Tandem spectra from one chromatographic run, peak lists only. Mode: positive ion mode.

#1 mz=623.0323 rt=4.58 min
strong (>30%): 393.9619 477.9840 540.0029 558.0145 623.0309
medium (5-30%): 331.9418 413.9695 415.9648 455.9815 475.9883

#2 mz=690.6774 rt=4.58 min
strong (>30%): 331.1494 428.2061
medium (5-30%): 120.0490 195.0904 226.0989 269.0924 323.1599 397.1548 429.2087 682.3531

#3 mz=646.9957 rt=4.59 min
strong (>30%): 120.0485 266.1073 331.1493 363.1668 428.2061
medium (5-30%): 195.0898 278.1352 419.7103 429.2051 558.7921

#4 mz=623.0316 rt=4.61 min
strong (>30%): 477.9842 540.0030 558.0130 623.0312
medium (5-30%): 331.9416 393.9617 413.9695 415.9641 455.9810 475.9898

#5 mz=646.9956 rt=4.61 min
strong (>30%): 120.0485 226.1001 331.1490 428.2073
medium (5-30%): 195.0892 235.1002 266.1082 323.1595 419.7110 429.2107

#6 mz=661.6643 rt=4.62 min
strong (>30%): 244.1107 341.1707
medium (5-30%): 120.0491 245.1100 269.0890 342.1730 367.2241 395.2205 397.1568 485.2356

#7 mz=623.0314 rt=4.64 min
strong (>30%): 477.9843 540.0029 558.0145 623.0317
medium (5-30%): 331.9418 393.9620 413.9701 415.9651 455.9832 475.9901

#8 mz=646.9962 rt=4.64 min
strong (>30%): 195.0895 266.1088 323.1602 331.1509 363.1661 428.2071 628.2936
medium (5-30%): 120.0494 278.1350 419.7116

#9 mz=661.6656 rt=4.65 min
strong (>30%): 244.1109 341.1704
medium (5-30%): 120.0493 147.0488 235.1000 269.0905 278.1340 342.1729 380.1593 397.1566

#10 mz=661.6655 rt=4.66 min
strong (>30%): 244.1115 341.1702
medium (5-30%): 120.0492 147.0474 245.1087 269.0911 296.1453 342.1740 395.2187 485.2335

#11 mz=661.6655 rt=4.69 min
strong (>30%): 244.1111 341.1698
medium (5-30%): 110.0384 120.0500 147.0488 245.1064 269.0916 278.1342 296.1466 342.1729

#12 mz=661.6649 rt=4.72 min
strong (>30%): 244.1100 341.1700
medium (5-30%): 120.0497 147.0478 195.0900 245.1096 269.0887 278.1365 342.1702 397.1555

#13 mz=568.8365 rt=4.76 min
strong (>30%): 230.0951
medium (5-30%): 70.0251 110.0373 129.0716 155.0560 198.1016 226.0996 231.1003 339.1918 468.2405

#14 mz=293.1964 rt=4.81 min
strong (>30%): 95.0145 151.0847
medium (5-30%): 70.0251 84.0445 95.0504 110.0375 120.0473 131.0574 145.0714 152.0877

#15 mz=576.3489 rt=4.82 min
strong (>30%): 110.0388 178.1105 183.1251 211.1235 223.1350 251.1325
medium (5-30%): 116.0388 224.1380 252.1340 326.1941

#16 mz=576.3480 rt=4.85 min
strong (>30%): 110.0386 183.1250 211.1230 223.1352 251.1317
medium (5-30%): 70.0250 116.0393 178.1086 224.1375 326.1944

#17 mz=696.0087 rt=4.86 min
strong (>30%): 230.0948 331.1490 428.2063
medium (5-30%): 86.0620 120.0490 226.0989 278.1335 323.1600 395.2177 682.3491

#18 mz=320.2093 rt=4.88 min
strong (>30%): 120.0493
medium (5-30%): 103.0192 110.0382 121.0519 166.0601
weak (<5%): 84.0439 131.0188 143.0568 149.0326

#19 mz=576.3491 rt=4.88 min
strong (>30%): 110.0384 183.1257 211.1234 223.1353 251.1328
medium (5-30%): 178.1093 224.1380 229.1351 252.1335 326.1939

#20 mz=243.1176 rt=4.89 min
strong (>30%): 98.9409 116.9536
medium (5-30%): 103.0238 110.0380 120.0495 124.0565 134.9679 148.0548 152.9820 154.0480

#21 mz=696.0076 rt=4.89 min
strong (>30%): 331.1492 428.2043
medium (5-30%): 120.0489 195.0907 226.1014 230.0966 296.1500 323.1595 341.1721 429.2090

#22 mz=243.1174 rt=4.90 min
strong (>30%): 98.9404 116.9540
medium (5-30%): 71.9118 120.0496 124.0573 134.9670 152.9793 153.0381 154.0462
weak (<5%): 84.0073

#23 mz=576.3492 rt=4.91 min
strong (>30%): 110.0384 183.1259 211.1228 223.1353 251.1328
medium (5-30%): 70.0259 116.0385 178.1099 224.1377 326.1971

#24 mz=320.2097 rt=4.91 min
strong (>30%): 120.0493
medium (5-30%): 86.0608 103.0204 110.0381 121.0535 129.0718 166.0611
weak (<5%): 70.0272 84.0445 159.0656

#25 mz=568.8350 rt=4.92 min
strong (>30%): 230.0935
medium (5-30%): 86.0589 110.0373 197.1051 213.0653 226.0999 296.1540 339.1911 468.2388 469.2429

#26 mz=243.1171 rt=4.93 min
strong (>30%): 98.9406 116.9542
medium (5-30%): 70.0243 102.9332 110.0376 120.0478 124.0599 134.9657 152.9803 154.0465

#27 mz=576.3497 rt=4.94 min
strong (>30%): 110.0379 178.1101 183.1254 211.1233 223.1358 251.1323
medium (5-30%): 212.1266 224.1373 229.1349 326.1964

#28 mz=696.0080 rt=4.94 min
strong (>30%): 230.0950 428.2089
medium (5-30%): 120.0501 226.0977 244.1130 278.1335 323.1555 331.1487 429.2039 690.3480

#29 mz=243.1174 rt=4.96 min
strong (>30%): 98.9408 116.9539
medium (5-30%): 120.0493 134.9669 154.0463
weak (<5%): 99.9433 124.0568 135.9706 172.0858 243.1153

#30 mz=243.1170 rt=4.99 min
strong (>30%): 98.9407 116.9543
medium (5-30%): 110.0369 120.0485 124.0561 134.9679 152.9795 154.0465
weak (<5%): 98.0249 157.9862

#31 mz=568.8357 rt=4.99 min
strong (>30%): 226.1001 230.0942
medium (5-30%): 86.0601 129.0721 143.0891 195.0646 213.0659 231.1001 339.1912 468.2446

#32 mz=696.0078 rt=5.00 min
strong (>30%): 230.0936 331.1474 428.2076
medium (5-30%): 120.0506 212.1170 226.0974 323.1612 395.2193 429.2069 493.2311

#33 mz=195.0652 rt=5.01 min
strong (>30%): 138.0371
medium (5-30%): 83.0229 110.0385 123.0116 139.0391 195.0655
weak (<5%): 98.0252 109.0075

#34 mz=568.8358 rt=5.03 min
strong (>30%): 226.0990 230.0940 468.2417
medium (5-30%): 70.0247 155.0557 213.0671 229.1345 339.1901 469.2435 567.3058

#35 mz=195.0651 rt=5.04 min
strong (>30%): 138.0371 195.0650
medium (5-30%): 83.0233 110.0383 123.0123 139.0406
weak (<5%): 69.0047 98.0250 109.0066 154.0454

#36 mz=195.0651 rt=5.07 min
strong (>30%): 138.0371
medium (5-30%): 83.0228 110.0383 123.0121 195.0652
weak (<5%): 70.0262 98.0247 109.0070 139.0386 154.0453

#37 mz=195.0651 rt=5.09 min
strong (>30%): 138.0372
medium (5-30%): 83.0236 98.0246 110.0385 123.0116 195.0649
weak (<5%): 109.0065 139.0410

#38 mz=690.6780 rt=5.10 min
strong (>30%): 428.2082
medium (5-30%): 120.0501 226.0988 229.1349 269.0916 278.1335 323.1599 331.1485 429.2092 682.8472

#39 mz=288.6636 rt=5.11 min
strong (>30%): 110.0382 116.0382 178.1087 223.1355
medium (5-30%): 70.0247 86.0602 111.0399 206.1074 224.1367 251.1310

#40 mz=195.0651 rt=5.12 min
strong (>30%): 138.0371
medium (5-30%): 83.0231 110.0388 123.0116 195.0645
weak (<5%): 69.0048 98.0247 109.0060

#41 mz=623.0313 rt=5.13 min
strong (>30%): 477.9839 540.0036 558.0147 623.0315
medium (5-30%): 331.9419 393.9615 413.9699 415.9647 455.9820 475.9890

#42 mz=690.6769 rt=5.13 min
strong (>30%): 331.1500 428.2076
medium (5-30%): 195.0892 226.1000 229.1336 269.0907 278.1356 323.1577 429.2084 673.3448

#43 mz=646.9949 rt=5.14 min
strong (>30%): 331.1504 428.2076
medium (5-30%): 195.0897 226.1010 244.1104 266.1089 323.1611 363.1654 616.8323 617.3256

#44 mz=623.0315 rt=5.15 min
strong (>30%): 393.9617 477.9844 540.0037 558.0159 623.0323
medium (5-30%): 331.9422 413.9690 415.9653 455.9820 475.9882

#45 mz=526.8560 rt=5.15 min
strong (>30%): 244.1109
medium (5-30%): 70.0252 136.0450 147.0491 195.0660 227.0836 229.1358 245.1126 334.3375 379.3543

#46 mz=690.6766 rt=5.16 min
strong (>30%): 331.1492 428.2057
medium (5-30%): 120.0501 195.0899 269.0918 323.1599 429.2092 673.3421 682.3472 682.8547

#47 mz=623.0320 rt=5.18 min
strong (>30%): 477.9850 540.0027 558.0154 623.0312
medium (5-30%): 331.9419 393.9626 413.9705 415.9652 455.9817 475.9895

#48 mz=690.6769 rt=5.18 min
strong (>30%): 331.1501 428.2067
medium (5-30%): 120.0492 226.0981 269.0900 314.1221 323.1567 429.2081 673.3384 682.8546

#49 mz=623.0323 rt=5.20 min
strong (>30%): 477.9844 540.0032 558.0148 623.0314
medium (5-30%): 331.9430 393.9627 413.9696 415.9656 455.9819 475.9883

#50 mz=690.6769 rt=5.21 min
strong (>30%): 226.0990 331.1490 428.2066
medium (5-30%): 120.0487 195.0900 269.0920 323.1579 395.2197 429.2108 673.3463

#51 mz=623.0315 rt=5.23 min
strong (>30%): 477.9843 540.0035 558.0137 623.0316
medium (5-30%): 331.9424 393.9617 413.9695 415.9651 455.9809 475.9886

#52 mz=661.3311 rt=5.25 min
strong (>30%): 244.1093 341.1705
medium (5-30%): 147.0495 229.1340 235.1040 245.0957 278.1350 342.1736 380.1623 395.2216

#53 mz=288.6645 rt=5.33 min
strong (>30%): 110.0382 178.1104 223.1352
medium (5-30%): 70.0253 86.0591 111.0417 116.0383 138.0364 179.1126 251.1334

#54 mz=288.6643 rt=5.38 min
strong (>30%): 110.0387 178.1094 223.1350
medium (5-30%): 70.0255 83.0230 86.0606 116.0385 138.0395 206.1082 251.1330

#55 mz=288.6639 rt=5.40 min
strong (>30%): 110.0381 178.1107 223.1354
medium (5-30%): 70.0251 93.0098 111.0413 116.0383 138.0374 251.1338
weak (<5%): 95.0240

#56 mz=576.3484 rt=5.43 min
strong (>30%): 110.0379 183.1260 211.1232 223.1357 251.1332
medium (5-30%): 116.0381 178.1112 215.1166 224.1397 326.1932

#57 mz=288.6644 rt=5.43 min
strong (>30%): 110.0382 223.1352
medium (5-30%): 70.0259 86.0593 116.0383 178.1093 251.1306
weak (<5%): 95.0242 155.0602 224.1377

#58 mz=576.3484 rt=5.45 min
strong (>30%): 110.0383 183.1260 211.1233 223.1357 251.1326
medium (5-30%): 70.0258 116.0392 224.1372 229.1351 326.1958

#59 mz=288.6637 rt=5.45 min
strong (>30%): 110.0384 116.0392 178.1104 223.1348
medium (5-30%): 70.0262 86.0590 111.0418 251.1330
weak (<5%): 138.0365 179.1128

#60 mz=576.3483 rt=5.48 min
strong (>30%): 110.0378 178.1096 183.1259 211.1235 223.1356 251.1324
medium (5-30%): 116.0387 212.1265 224.1373 326.1918

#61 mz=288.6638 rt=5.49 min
strong (>30%): 110.0379 178.1098 223.1351
medium (5-30%): 70.0252 86.0594 93.0084 111.0421 116.0394 224.1372 251.1309

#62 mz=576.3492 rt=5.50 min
strong (>30%): 110.0386 178.1098 183.1252 211.1225 223.1361 251.1328
medium (5-30%): 70.0251 224.1403 252.1350 326.1954

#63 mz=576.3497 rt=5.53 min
strong (>30%): 110.0391 178.1108 183.1252 211.1225 223.1347 251.1335
medium (5-30%): 116.0398 224.1383 252.1367 326.1935

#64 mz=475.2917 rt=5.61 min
strong (>30%): 251.0300 307.0962 363.1631
medium (5-30%): 104.9581 252.0316 308.1014 364.1651
weak (<5%): 129.0707 269.0402 473.3327

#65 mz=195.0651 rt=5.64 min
strong (>30%): 138.0374
medium (5-30%): 83.0232 110.0382 123.0118 154.0466 195.0654
weak (<5%): 98.0254 109.0061 139.0383

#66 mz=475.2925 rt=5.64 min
strong (>30%): 251.0292 307.0954 363.1614
medium (5-30%): 252.0328 308.0991 364.1648
weak (<5%): 174.9903 419.2265

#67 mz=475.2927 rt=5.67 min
strong (>30%): 251.0291 307.0962 363.1613
medium (5-30%): 252.0322 308.1000 364.1662

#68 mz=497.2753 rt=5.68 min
strong (>30%): 441.2096 497.2738
medium (5-30%): 224.2208 385.1436 442.2137
weak (<5%): 244.1515 280.2871 391.2288 397.3341 483.3535

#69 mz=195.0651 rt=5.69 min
strong (>30%): 138.0375
medium (5-30%): 83.0242 109.0063 110.0384 123.0121 195.0650
weak (<5%): 70.0239 98.0243 139.0399 154.0460

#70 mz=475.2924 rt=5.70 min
strong (>30%): 251.0288 307.0956 363.1617
medium (5-30%): 252.0339 308.0998 364.1656
weak (<5%): 325.1152 419.2246

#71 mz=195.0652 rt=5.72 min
strong (>30%): 138.0372
medium (5-30%): 83.0228 98.0256 109.0062 110.0381 123.0123 139.0415 154.0458 195.0641
weak (<5%): 70.0250

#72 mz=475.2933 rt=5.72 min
strong (>30%): 251.0289 307.0959 363.1613
medium (5-30%): 252.0322 308.1003 364.1648
weak (<5%): 253.0327 269.0424 365.1668 473.3328

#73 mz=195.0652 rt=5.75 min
strong (>30%): 138.0368
medium (5-30%): 83.0234 110.0383 123.0112 154.0467 195.0653
weak (<5%): 70.0248 98.0244 109.0071 139.0389

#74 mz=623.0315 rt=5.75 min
strong (>30%): 477.9839 540.0029 558.0143 623.0302
medium (5-30%): 331.9420 393.9628 413.9681 415.9635 455.9810 475.9904

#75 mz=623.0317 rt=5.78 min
strong (>30%): 477.9841 540.0037 558.0138 623.0317
medium (5-30%): 331.9422 393.9632 413.9692 415.9648 455.9814 475.9896

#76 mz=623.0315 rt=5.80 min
strong (>30%): 477.9843 540.0033 558.0139 623.0314
medium (5-30%): 331.9415 393.9630 413.9692 415.9630 455.9824 475.9877

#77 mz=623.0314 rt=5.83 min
strong (>30%): 477.9851 540.0034 558.0145 623.0304
medium (5-30%): 331.9426 393.9618 413.9703 415.9671 455.9811 475.9888

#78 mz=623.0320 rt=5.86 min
strong (>30%): 477.9842 540.0034 558.0140 623.0319
medium (5-30%): 331.9413 393.9623 413.9694 415.9646 455.9826 475.9900

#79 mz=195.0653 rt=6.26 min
strong (>30%): 138.0371
medium (5-30%): 69.0053 83.0220 98.0243 110.0385 123.0115 195.0646
weak (<5%): 109.0080 111.0220 154.0461

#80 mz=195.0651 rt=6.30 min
strong (>30%): 138.0371
medium (5-30%): 110.0374 123.0120 195.0644
weak (<5%): 69.0050 70.0250 98.0237 109.0065 139.0395 154.0447

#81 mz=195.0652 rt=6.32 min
strong (>30%): 138.0369
medium (5-30%): 83.0235 98.0259 109.0056 110.0375 123.0117 195.0643
weak (<5%): 70.0257 139.0395

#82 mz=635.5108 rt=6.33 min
strong (>30%): 215.1189 336.3512 377.3432 393.3737 522.4226 523.4272
medium (5-30%): 280.2847 337.3533 421.3719 635.5125

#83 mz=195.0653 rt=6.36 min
strong (>30%): 138.0378
medium (5-30%): 83.0232 110.0396 123.0123 154.0462 195.0636
weak (<5%): 69.0045 109.0066 139.0392

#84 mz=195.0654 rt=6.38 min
strong (>30%): 110.0381 138.0375 195.0644
medium (5-30%): 83.0237 109.0058 123.0119 154.0474
weak (<5%): 98.0255 139.0410

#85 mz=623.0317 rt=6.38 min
strong (>30%): 477.9836 540.0029 623.0325
medium (5-30%): 331.9400 393.9615 413.9681 415.9667 455.9822 475.9854 558.0141

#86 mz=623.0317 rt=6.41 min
strong (>30%): 477.9844 540.0031 558.0119 623.0320
medium (5-30%): 331.9413 393.9623 413.9697 415.9643 455.9822 475.9865

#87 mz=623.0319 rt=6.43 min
strong (>30%): 477.9830 540.0020 623.0323
medium (5-30%): 351.9482 393.9614 413.9684 415.9646 455.9825 475.9897 558.0151

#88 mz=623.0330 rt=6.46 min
strong (>30%): 393.9617 477.9841 540.0034 558.0135 623.0297
medium (5-30%): 413.9694 415.9645 455.9814 475.9866 541.0052

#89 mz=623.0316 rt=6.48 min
strong (>30%): 477.9843 540.0029 558.0134 623.0317
medium (5-30%): 351.9476 393.9622 413.9691 415.9654 455.9820 475.9902

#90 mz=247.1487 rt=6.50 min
strong (>30%): 124.0569
medium (5-30%): 83.0220 125.0571 148.0594 165.0881

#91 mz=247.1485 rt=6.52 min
strong (>30%): 124.0555
medium (5-30%): 83.0226 107.0275 125.0586 148.0591
weak (<5%): 103.0197 120.0477

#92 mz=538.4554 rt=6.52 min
strong (>30%): 280.2852 336.3511 425.3670 426.3698
medium (5-30%): 268.2851 281.2869 282.2647 337.3548 379.3608 393.3800

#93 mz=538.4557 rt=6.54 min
strong (>30%): 280.2845 336.3505 425.3658
medium (5-30%): 268.2829 281.2881 337.3541 379.3585 393.3744 426.3708 538.4542

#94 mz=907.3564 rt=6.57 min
strong (>30%): 907.3569
weak (<5%): 515.1888

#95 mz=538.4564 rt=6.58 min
strong (>30%): 280.2850 336.3501 337.3535 425.3670 426.3690
medium (5-30%): 268.2839 281.2872 282.2657 379.3594 393.3759

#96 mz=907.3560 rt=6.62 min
strong (>30%): 907.3564
weak (<5%): 515.1915

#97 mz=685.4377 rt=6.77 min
strong (>30%): 685.4378
weak (<5%): 186.9705 214.9468 228.9642 230.0939 240.9481 243.1137 519.2628 683.4382

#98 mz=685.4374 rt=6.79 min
strong (>30%): 685.4377
weak (<5%): 104.9580 176.0396 214.9516 228.9662 336.3509 421.1297 519.2599 520.2565 683.4547

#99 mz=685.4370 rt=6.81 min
strong (>30%): 685.4366
weak (<5%): 184.8674 188.9456 214.9513 228.9667 230.0953 421.1254 519.2543 520.2692 683.4446

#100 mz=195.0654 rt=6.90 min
strong (>30%): 138.0369
medium (5-30%): 109.0056 110.0387 123.0110 195.0643
weak (<5%): 83.0246 139.0421 151.0710

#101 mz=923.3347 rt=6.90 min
strong (>30%): 531.1711 923.3329
medium (5-30%): 532.1744
weak (<5%): 228.9693 254.9642 533.1766 534.1757

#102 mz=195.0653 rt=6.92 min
strong (>30%): 138.0379
medium (5-30%): 110.0397 123.0124 195.0642
weak (<5%): 83.0230 139.0413

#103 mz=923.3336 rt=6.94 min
strong (>30%): 531.1700 923.3334
medium (5-30%): 532.1696
weak (<5%): 214.9492 240.9458 415.1367 533.1661

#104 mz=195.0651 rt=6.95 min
strong (>30%): 138.0372 195.0647
medium (5-30%): 83.0238 110.0382 123.0111
weak (<5%): 109.0083 111.0240 139.0387

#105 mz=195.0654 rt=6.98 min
strong (>30%): 110.0383 138.0368
medium (5-30%): 83.0217 123.0111 195.0645
weak (<5%): 109.0065

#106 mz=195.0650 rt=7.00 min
strong (>30%): 138.0369
medium (5-30%): 83.0225 109.0076 110.0379 123.0132 195.0645
weak (<5%): 69.0061 98.0238 139.0402

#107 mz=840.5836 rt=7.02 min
strong (>30%): 840.5841
medium (5-30%): 438.2791 473.9752 512.6663 583.3870 786.5342 796.5372 796.7979 797.0545 826.3199

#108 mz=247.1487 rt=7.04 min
strong (>30%): 124.0559
medium (5-30%): 107.0270 125.0596 148.0581 165.0867
weak (<5%): 83.0220 149.0644

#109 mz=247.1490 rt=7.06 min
strong (>30%): 124.0563
medium (5-30%): 107.0256 125.0595 148.0594 165.0869
weak (<5%): 65.9920 84.0254 189.0901

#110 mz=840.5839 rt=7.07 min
strong (>30%): 840.5828
medium (5-30%): 254.9640 512.6719 686.4434 787.0531 796.8041 797.0420 825.5716 826.0744 836.8271

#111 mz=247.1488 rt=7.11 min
strong (>30%): 124.0562
medium (5-30%): 107.0272 148.0600 165.0891
weak (<5%): 83.0217 125.0637 149.0617

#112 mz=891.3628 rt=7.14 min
strong (>30%): 891.3604
medium (5-30%): 415.1345
weak (<5%): 104.9600 383.2191 416.1458 499.2004 519.2556 840.8393 854.8403 889.4866

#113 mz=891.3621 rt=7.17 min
strong (>30%): 891.3638
medium (5-30%): 415.1339
weak (<5%): 240.9451 383.2192 416.1371 854.8436 855.0930 887.8669 888.1091 888.3809

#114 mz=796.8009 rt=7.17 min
strong (>30%): 796.8000
medium (5-30%): 172.9533 228.9667 230.9172 454.9618 473.9629 587.5431 782.0351 782.2910 782.5343

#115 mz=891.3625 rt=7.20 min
strong (>30%): 891.3616
medium (5-30%): 415.1329 840.5786 854.8491
weak (<5%): 172.9558 214.9457 383.2281 855.0931 855.3484 888.3768

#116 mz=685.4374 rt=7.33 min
strong (>30%): 685.4373
weak (<5%): 104.9581 172.9530 176.0423 186.9708 200.9347 214.9479 228.9657 519.2563

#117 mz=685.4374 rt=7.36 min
strong (>30%): 685.4380
weak (<5%): 134.9753 172.9541 176.0417 176.9885 186.9708 214.9462 228.9638 519.2592 683.4236

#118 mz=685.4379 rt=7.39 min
strong (>30%): 685.4377
weak (<5%): 104.9594 172.9554 186.9765 214.9467 240.9500 519.2575 682.4088 683.3716 683.5115

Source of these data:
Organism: Paenibacillus
Instrument: impact HD
Sample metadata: material: bacterial culture extract; medium: BHI; time: 48 h
Project: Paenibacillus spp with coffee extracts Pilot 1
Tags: Paenibacillus, Coffee
